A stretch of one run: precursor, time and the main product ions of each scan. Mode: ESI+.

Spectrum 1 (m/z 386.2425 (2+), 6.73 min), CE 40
89.0599 (100%)
133.0860 (38%)
87.0442 (13%)
101.0598 (12%)
57.0337 (8%)
73.0286 (7%)
145.0858 (7%)
90.0632 (5%)
177.1124 (5%)
99.0440 (4%)
134.0894 (4%)
59.0494 (3%)
83.0493 (2%)
178.2825 (2%)

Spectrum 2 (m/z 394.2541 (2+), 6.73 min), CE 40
89.0598 (100%)
133.0860 (35%)
87.0442 (13%)
101.0599 (10%)
145.0860 (8%)
57.0337 (8%)
73.0286 (7%)
177.1122 (5%)
99.0441 (3%)
59.0494 (2%)
90.0632 (2%)

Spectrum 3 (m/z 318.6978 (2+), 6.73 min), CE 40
89.0599 (100%)
73.0286 (70%)
133.0862 (29%)
58.0415 (22%)
178.2805 (12%)
87.0443 (11%)
90.0634 (7%)
202.0784 (5%)
326.9314 (5%)
536.3557 (5%)
242.5197 (4%)

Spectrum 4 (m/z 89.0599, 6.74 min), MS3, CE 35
76.8369 (100%)

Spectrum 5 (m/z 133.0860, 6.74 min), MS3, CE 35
89.0603 (100%)
115.8331 (48%)
107.9597 (46%)
93.2457 (43%)
62.9775 (43%)
110.7390 (43%)
76.1068 (42%)
114.2147 (42%)
107.1674 (41%)
76.1388 (41%)
109.5236 (40%)
67.6932 (40%)
105.1456 (38%)
106.5105 (37%)

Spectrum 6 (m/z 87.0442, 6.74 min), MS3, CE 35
66.8667 (100%)
84.5599 (95%)
75.1107 (85%)
52.5078 (83%)
62.1839 (78%)
52.4326 (75%)
83.1945 (72%)
80.8331 (72%)
77.3131 (72%)
54.9048 (71%)
70.6292 (71%)
80.5175 (71%)
56.7521 (68%)
55.1810 (66%)

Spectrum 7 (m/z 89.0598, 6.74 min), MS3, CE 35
80.2408 (100%)
68.2577 (95%)
64.6118 (90%)
70.7036 (89%)
74.6680 (89%)
87.4161 (88%)
79.3418 (82%)
84.0748 (80%)
72.1000 (79%)

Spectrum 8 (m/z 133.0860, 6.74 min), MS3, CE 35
89.0597 (100%)
93.9362 (63%)

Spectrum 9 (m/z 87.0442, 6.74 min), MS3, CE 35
76.0053 (100%)
58.7623 (86%)

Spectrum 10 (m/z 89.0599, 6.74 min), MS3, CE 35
79.6699 (100%)
87.0193 (97%)
83.9475 (93%)
76.3157 (88%)
84.2072 (86%)
68.0002 (86%)
56.6366 (84%)
76.8831 (84%)
71.8577 (83%)
56.4032 (79%)
63.9461 (77%)

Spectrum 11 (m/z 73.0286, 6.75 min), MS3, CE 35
52.8123 (100%)

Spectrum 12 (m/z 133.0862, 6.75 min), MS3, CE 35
111.7032 (100%)
88.0610 (92%)
114.9736 (87%)
78.1497 (86%)
53.2403 (84%)
105.8289 (82%)
81.1944 (81%)
109.0928 (80%)
117.5572 (77%)
68.0354 (76%)
54.4333 (75%)
67.1528 (75%)
79.2449 (74%)
95.2246 (74%)

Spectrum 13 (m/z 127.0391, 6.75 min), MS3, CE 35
127.0391 (100%)
53.0389 (9%)
109.0285 (9%)
55.0181 (6%)
96.4167 (4%)
59.9755 (4%)
116.7603 (4%)
76.9901 (3%)

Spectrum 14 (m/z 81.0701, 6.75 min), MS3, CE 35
53.0388 (100%)
79.0547 (84%)
81.0700 (81%)
54.7375 (34%)
71.6889 (25%)

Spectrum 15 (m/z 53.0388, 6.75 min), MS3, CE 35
53.0389 (100%)
51.0236 (85%)

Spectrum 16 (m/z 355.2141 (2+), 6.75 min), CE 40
89.0599 (100%)
133.0860 (30%)
87.0443 (27%)
69.0337 (14%)
99.0441 (13%)
73.0286 (10%)
57.0339 (10%)
178.2708 (8%)
101.0600 (8%)
83.0494 (8%)
178.2907 (7%)
145.0865 (5%)
55.0546 (5%)
177.1119 (4%)

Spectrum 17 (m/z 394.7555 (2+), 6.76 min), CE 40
89.0599 (100%)
133.0861 (33%)
87.0443 (13%)
101.0600 (11%)
57.0337 (9%)
145.0859 (7%)
73.0286 (6%)
90.0634 (5%)
177.1116 (5%)
134.0894 (3%)
59.0495 (3%)
99.0442 (3%)

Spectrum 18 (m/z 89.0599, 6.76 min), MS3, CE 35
77.6178 (100%)

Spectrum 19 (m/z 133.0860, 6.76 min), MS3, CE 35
65.1068 (100%)
129.0810 (95%)

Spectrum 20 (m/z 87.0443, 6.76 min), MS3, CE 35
65.1557 (100%)
65.8019 (99%)
55.7714 (99%)
63.0345 (98%)
76.5127 (90%)
81.3660 (88%)
61.6866 (86%)
84.5550 (84%)
51.2833 (82%)
63.8127 (81%)
63.2276 (80%)
52.3329 (79%)
54.2076 (79%)
59.7881 (77%)

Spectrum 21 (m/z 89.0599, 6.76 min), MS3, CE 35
56.3856 (100%)
66.3014 (76%)
84.6457 (69%)
80.4701 (67%)
77.4520 (66%)
58.8755 (64%)
59.6870 (63%)
66.3111 (62%)
81.1020 (62%)
69.8545 (61%)
81.5508 (60%)
67.6373 (59%)
85.5334 (55%)
82.0896 (54%)

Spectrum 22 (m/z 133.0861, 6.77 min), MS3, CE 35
98.7878 (100%)
110.1986 (99%)
74.5506 (96%)
121.2042 (91%)
68.2549 (90%)
103.5809 (89%)
81.3282 (88%)
91.0914 (88%)
91.4007 (87%)
91.7296 (87%)
79.1425 (84%)
58.4897 (84%)
121.1701 (83%)
114.2539 (82%)

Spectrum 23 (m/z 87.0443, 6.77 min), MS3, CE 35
79.0394 (100%)

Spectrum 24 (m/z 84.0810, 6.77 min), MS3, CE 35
84.0809 (100%)
56.0497 (40%)
82.0654 (6%)
55.0544 (6%)
69.0573 (3%)
77.0387 (3%)

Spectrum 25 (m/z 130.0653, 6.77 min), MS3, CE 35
130.0651 (100%)
103.0544 (14%)
77.0383 (3%)
80.1784 (2%)

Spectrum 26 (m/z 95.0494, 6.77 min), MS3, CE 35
77.0389 (100%)
95.0495 (71%)

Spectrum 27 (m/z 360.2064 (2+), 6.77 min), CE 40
89.0600 (100%)
69.0338 (58%)
87.0443 (52%)
99.0443 (31%)
133.0861 (26%)
83.0494 (20%)
73.0287 (16%)
111.0443 (12%)
55.0545 (6%)
155.0703 (6%)
122.0653 (5%)
59.0495 (5%)
81.0339 (4%)
129.0550 (4%)

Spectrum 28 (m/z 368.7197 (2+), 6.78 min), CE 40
89.0600 (100%)
69.0338 (52%)
87.0443 (49%)
133.0861 (27%)
99.0443 (27%)
83.0494 (15%)
73.0287 (12%)
111.0443 (11%)
155.0704 (6%)
55.0545 (4%)
59.0494 (4%)
122.0653 (4%)
95.0494 (4%)
125.0599 (3%)

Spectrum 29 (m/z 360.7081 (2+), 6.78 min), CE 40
89.0600 (100%)
69.0338 (54%)
87.0443 (49%)
99.0443 (31%)
133.0862 (22%)
83.0494 (17%)
73.0287 (14%)
111.0442 (12%)
90.0633 (6%)
155.0704 (6%)
122.0654 (5%)
59.0494 (5%)
55.0545 (5%)
81.0337 (4%)

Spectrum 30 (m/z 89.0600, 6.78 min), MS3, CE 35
74.8333 (100%)
66.4413 (82%)
58.9363 (82%)
64.2956 (81%)
68.6466 (79%)
62.4019 (78%)
64.8784 (75%)
84.0605 (71%)
76.9743 (64%)
63.9757 (63%)
86.8586 (61%)
71.3359 (60%)
82.6099 (60%)

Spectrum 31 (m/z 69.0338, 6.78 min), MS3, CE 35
69.0341 (100%)
60.7026 (39%)
65.0943 (37%)

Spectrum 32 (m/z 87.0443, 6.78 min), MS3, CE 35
68.8673 (100%)
66.4382 (100%)
69.0521 (95%)
84.9126 (93%)
55.6916 (92%)
74.8545 (92%)
53.5842 (92%)
72.4213 (90%)
50.7176 (89%)
82.9258 (89%)
61.0354 (89%)
60.8642 (89%)
62.5184 (86%)
52.5195 (86%)

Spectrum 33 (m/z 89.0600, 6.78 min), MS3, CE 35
81.4574 (100%)

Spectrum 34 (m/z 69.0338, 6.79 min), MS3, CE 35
69.0339 (100%)
62.7679 (19%)

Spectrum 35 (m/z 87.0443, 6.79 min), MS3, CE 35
57.5254 (100%)
64.2314 (98%)
72.4685 (95%)

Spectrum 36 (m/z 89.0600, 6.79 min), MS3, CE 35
87.3653 (100%)

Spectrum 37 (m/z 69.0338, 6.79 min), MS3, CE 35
69.0341 (100%)
51.5634 (39%)

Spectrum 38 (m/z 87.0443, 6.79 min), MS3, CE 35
78.3747 (100%)
85.3543 (90%)

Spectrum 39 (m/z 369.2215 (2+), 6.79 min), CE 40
89.0600 (100%)
69.0338 (50%)
87.0443 (49%)
99.0443 (29%)
133.0861 (26%)
83.0494 (17%)
73.0287 (13%)
111.0442 (12%)
155.0704 (7%)
90.0633 (7%)
178.2769 (5%)
55.0546 (5%)
125.0597 (4%)
59.0493 (4%)

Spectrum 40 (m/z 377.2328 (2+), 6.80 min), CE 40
89.0600 (100%)
87.0443 (36%)
69.0338 (34%)
133.0861 (31%)
99.0443 (18%)
73.0287 (10%)
83.0494 (10%)
111.0443 (8%)
155.0706 (4%)
57.0338 (4%)
59.0495 (4%)
101.0598 (4%)
177.1120 (3%)
90.0632 (3%)

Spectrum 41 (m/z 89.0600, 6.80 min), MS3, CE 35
80.9385 (100%)
74.0976 (97%)
78.2961 (95%)
83.3545 (93%)
74.4495 (92%)
86.5200 (92%)
75.5147 (92%)
78.8323 (88%)
83.2775 (87%)
85.1399 (81%)
82.8666 (79%)
85.6855 (75%)

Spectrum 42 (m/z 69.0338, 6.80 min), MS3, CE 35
69.0339 (100%)
58.5309 (46%)
53.4486 (39%)

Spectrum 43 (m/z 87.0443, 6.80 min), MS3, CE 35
72.5632 (100%)

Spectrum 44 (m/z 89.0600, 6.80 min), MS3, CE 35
64.1776 (100%)
65.1461 (96%)
78.9662 (95%)
80.4473 (94%)
68.4548 (87%)
65.7557 (81%)
71.7685 (78%)
73.7497 (71%)

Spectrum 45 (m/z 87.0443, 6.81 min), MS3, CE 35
50.0451 (100%)
73.0407 (96%)
76.8415 (91%)
82.7508 (91%)
80.2219 (91%)
65.4053 (91%)
78.2537 (91%)
80.5970 (88%)
62.0862 (88%)
66.6939 (86%)
72.0865 (83%)
62.2765 (83%)
74.4509 (81%)
62.1019 (81%)

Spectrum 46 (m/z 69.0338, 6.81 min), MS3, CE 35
69.0337 (100%)

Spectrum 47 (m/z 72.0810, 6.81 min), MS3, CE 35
72.0810 (100%)
57.0576 (18%)
70.0655 (16%)
55.0546 (16%)
56.0498 (15%)

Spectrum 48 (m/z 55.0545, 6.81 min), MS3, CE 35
51.2279 (100%)

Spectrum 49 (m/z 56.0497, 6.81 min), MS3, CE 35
56.0498 (100%)
51.3969 (28%)

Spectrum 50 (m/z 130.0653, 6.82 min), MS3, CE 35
130.0652 (100%)
103.0543 (41%)
77.0386 (7%)
128.0497 (5%)
95.0489 (4%)
53.2683 (1%)
104.0503 (1%)
58.3084 (1%)
66.9004 (1%)

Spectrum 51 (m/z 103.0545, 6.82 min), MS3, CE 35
77.0390 (100%)
103.0543 (68%)
95.0494 (33%)
72.6530 (10%)
91.9652 (10%)
74.7630 (10%)
51.0236 (9%)
82.1950 (8%)
58.8290 (8%)
51.6445 (8%)

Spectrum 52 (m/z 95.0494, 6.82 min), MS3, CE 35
77.0386 (100%)
60.1275 (89%)

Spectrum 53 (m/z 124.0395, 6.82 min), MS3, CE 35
124.0394 (100%)
80.0497 (48%)
78.0339 (26%)
96.0449 (11%)
98.2281 (5%)
113.6512 (5%)

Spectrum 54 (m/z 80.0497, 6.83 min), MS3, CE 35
80.0497 (100%)
53.0387 (16%)

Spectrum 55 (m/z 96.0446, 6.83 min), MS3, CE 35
96.0446 (100%)
78.0340 (20%)
68.0498 (10%)
61.0528 (4%)

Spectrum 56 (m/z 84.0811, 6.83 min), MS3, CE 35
84.0810 (100%)
56.0497 (40%)
82.0652 (7%)
55.0545 (6%)
69.0578 (4%)

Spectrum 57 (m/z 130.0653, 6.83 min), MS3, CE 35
130.0649 (100%)
103.0548 (10%)
50.7137 (4%)

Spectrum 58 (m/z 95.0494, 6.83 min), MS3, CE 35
77.0389 (100%)
95.0490 (87%)
76.9046 (40%)
72.4096 (36%)

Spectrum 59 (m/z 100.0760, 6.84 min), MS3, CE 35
100.0760 (100%)
56.0497 (53%)
82.0654 (13%)
55.0545 (8%)
89.5764 (7%)

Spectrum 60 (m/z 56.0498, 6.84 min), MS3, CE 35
56.0500 (100%)

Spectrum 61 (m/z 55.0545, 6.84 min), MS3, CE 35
51.5298 (100%)
51.4886 (92%)

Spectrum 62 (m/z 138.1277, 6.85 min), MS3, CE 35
112.2851 (100%)

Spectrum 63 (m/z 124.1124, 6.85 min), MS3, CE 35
80.9384 (100%)
97.0737 (98%)
59.9904 (96%)
92.9197 (93%)
97.4101 (93%)
79.9857 (92%)
54.6107 (91%)
74.0416 (90%)
64.3778 (88%)
76.8132 (88%)
87.8747 (88%)
98.8263 (86%)
68.2835 (85%)
54.2015 (83%)

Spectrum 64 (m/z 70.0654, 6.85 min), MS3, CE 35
70.0653 (100%)
67.0964 (7%)
61.9155 (6%)
54.2480 (6%)
56.9215 (6%)
63.8449 (5%)
53.3682 (5%)
57.9084 (5%)
50.3320 (5%)
63.3267 (5%)
54.6411 (5%)
50.9955 (4%)

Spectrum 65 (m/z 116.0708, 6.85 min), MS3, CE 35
104.8799 (100%)
70.1762 (97%)

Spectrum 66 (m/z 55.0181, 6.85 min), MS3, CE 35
51.5222 (100%)
50.0173 (98%)
53.2930 (96%)
51.2980 (91%)
52.8298 (90%)
51.1429 (82%)

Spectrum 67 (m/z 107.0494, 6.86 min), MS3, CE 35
77.0386 (100%)
107.0493 (91%)
95.0496 (86%)
79.0542 (44%)

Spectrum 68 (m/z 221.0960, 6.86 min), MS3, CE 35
221.0966 (100%)
203.0856 (44%)
193.1023 (40%)
178.2955 (31%)
148.1758 (25%)
57.6196 (12%)

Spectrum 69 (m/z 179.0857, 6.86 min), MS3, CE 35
179.0859 (100%)
148.1749 (23%)

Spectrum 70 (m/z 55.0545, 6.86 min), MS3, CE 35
51.0231 (100%)
53.1684 (47%)
50.3636 (39%)
52.3557 (39%)
50.7395 (37%)

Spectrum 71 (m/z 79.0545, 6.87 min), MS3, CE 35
77.0389 (100%)
79.0546 (46%)
51.0231 (43%)

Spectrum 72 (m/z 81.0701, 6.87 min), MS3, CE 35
70.6100 (100%)
75.1021 (96%)

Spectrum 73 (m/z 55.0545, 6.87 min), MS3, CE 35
51.0234 (100%)
50.9872 (85%)

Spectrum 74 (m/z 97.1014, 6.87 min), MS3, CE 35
58.3740 (100%)
57.7674 (91%)
91.3245 (91%)
72.9992 (88%)
57.8745 (85%)
87.7952 (84%)
75.5529 (84%)
53.0485 (83%)
89.0119 (82%)
55.1133 (82%)
52.9803 (80%)
76.1229 (79%)
60.4063 (79%)
64.7587 (78%)

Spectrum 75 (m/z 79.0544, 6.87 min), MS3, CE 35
77.0391 (100%)
79.0548 (41%)
54.7812 (27%)

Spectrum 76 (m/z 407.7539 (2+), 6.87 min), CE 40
89.0599 (100%)
133.0861 (37%)
87.0443 (13%)
101.0600 (10%)
57.0338 (7%)
145.0861 (6%)
73.0287 (6%)
177.1124 (4%)
99.0443 (3%)
59.0495 (2%)
90.0633 (2%)

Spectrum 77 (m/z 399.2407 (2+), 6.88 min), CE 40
89.0600 (100%)
133.0862 (34%)
87.0443 (14%)
101.0600 (11%)
73.0287 (9%)
57.0338 (8%)
145.0861 (6%)
177.1124 (4%)
59.0494 (3%)
99.0443 (3%)
90.0633 (2%)
83.0494 (2%)

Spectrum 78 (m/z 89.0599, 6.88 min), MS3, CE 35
74.4383 (100%)
68.7643 (100%)
74.5328 (96%)
76.4361 (95%)
86.5194 (90%)

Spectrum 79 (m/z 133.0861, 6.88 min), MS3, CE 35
89.0599 (100%)

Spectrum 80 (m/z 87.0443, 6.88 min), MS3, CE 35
74.2851 (100%)
67.2143 (97%)
71.3094 (96%)
59.2684 (87%)
84.8124 (85%)
77.0705 (85%)
84.5201 (81%)
75.0130 (80%)
81.9840 (79%)
78.0655 (77%)
70.1409 (77%)
50.8295 (76%)
80.3344 (76%)
82.3279 (73%)

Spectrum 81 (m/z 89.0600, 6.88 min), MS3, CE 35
74.0416 (100%)
85.7904 (79%)
86.1959 (74%)
83.8811 (71%)
69.4215 (69%)
77.9019 (69%)
83.4249 (64%)
83.0141 (61%)

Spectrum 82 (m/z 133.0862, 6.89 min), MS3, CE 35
89.0604 (100%)
109.2467 (22%)
104.1032 (21%)

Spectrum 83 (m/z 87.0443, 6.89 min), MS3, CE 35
51.4242 (100%)
59.4568 (100%)
72.9182 (97%)
74.1550 (97%)
50.0761 (92%)
72.3127 (91%)
79.3446 (90%)
79.9381 (87%)
58.1042 (85%)
61.7939 (81%)
51.9426 (80%)
66.0402 (80%)
52.6307 (77%)
62.0611 (75%)

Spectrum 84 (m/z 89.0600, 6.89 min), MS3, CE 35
56.5514 (100%)
85.2502 (93%)
82.8211 (89%)
67.6005 (83%)
57.5500 (78%)
83.1784 (77%)
87.5512 (74%)
83.0531 (74%)

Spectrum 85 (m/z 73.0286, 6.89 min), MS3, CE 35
73.0286 (100%)
65.2065 (65%)

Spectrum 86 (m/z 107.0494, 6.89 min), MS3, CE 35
64.7096 (100%)
96.2957 (81%)
54.8388 (80%)
80.5813 (76%)
95.0894 (74%)
91.1504 (74%)
98.1346 (73%)
98.1933 (72%)
65.9227 (72%)
67.0182 (71%)
55.0507 (71%)
50.6579 (69%)
65.6735 (69%)
95.4855 (67%)

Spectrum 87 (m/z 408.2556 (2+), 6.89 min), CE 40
89.0599 (100%)
133.0861 (36%)
87.0443 (13%)
101.0599 (11%)
57.0338 (8%)
73.0287 (7%)
145.0861 (6%)
90.0633 (5%)
177.1124 (4%)
99.0443 (3%)
134.0894 (3%)
59.0494 (3%)

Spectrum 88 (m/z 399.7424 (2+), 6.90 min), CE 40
89.0599 (100%)
133.0861 (32%)
87.0443 (13%)
101.0599 (10%)
57.0338 (8%)
73.0287 (8%)
145.0860 (6%)
90.0633 (5%)
177.1124 (4%)
99.0443 (3%)
134.0893 (3%)
59.0494 (3%)

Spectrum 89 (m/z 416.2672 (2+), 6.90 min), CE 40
89.0600 (100%)
133.0861 (38%)
87.0443 (14%)
101.0599 (10%)
57.0338 (7%)
145.0861 (7%)
73.0287 (6%)
177.1123 (5%)
99.0443 (3%)
59.0495 (3%)
90.0633 (2%)

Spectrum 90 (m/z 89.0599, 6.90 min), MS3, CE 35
89.0590 (100%)
69.0162 (75%)
78.5055 (69%)
79.6192 (66%)
85.6170 (66%)
79.3524 (63%)
86.1999 (60%)

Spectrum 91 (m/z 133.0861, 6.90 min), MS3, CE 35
89.0605 (100%)
97.0730 (36%)
85.0059 (35%)
102.8909 (31%)

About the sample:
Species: Homo sapiens
MS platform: Thermo Fusion Tribrid Orbitrap
Material: feces
Extract: 80% methanol with 0.1% formic acid
Sample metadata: chromatography: Reversed phase; BEH C18 column (2.1 × 100 mm, 1.7 µm particle size; ); treatment: defined diet
Dataset: Global profiling for human feces
Repository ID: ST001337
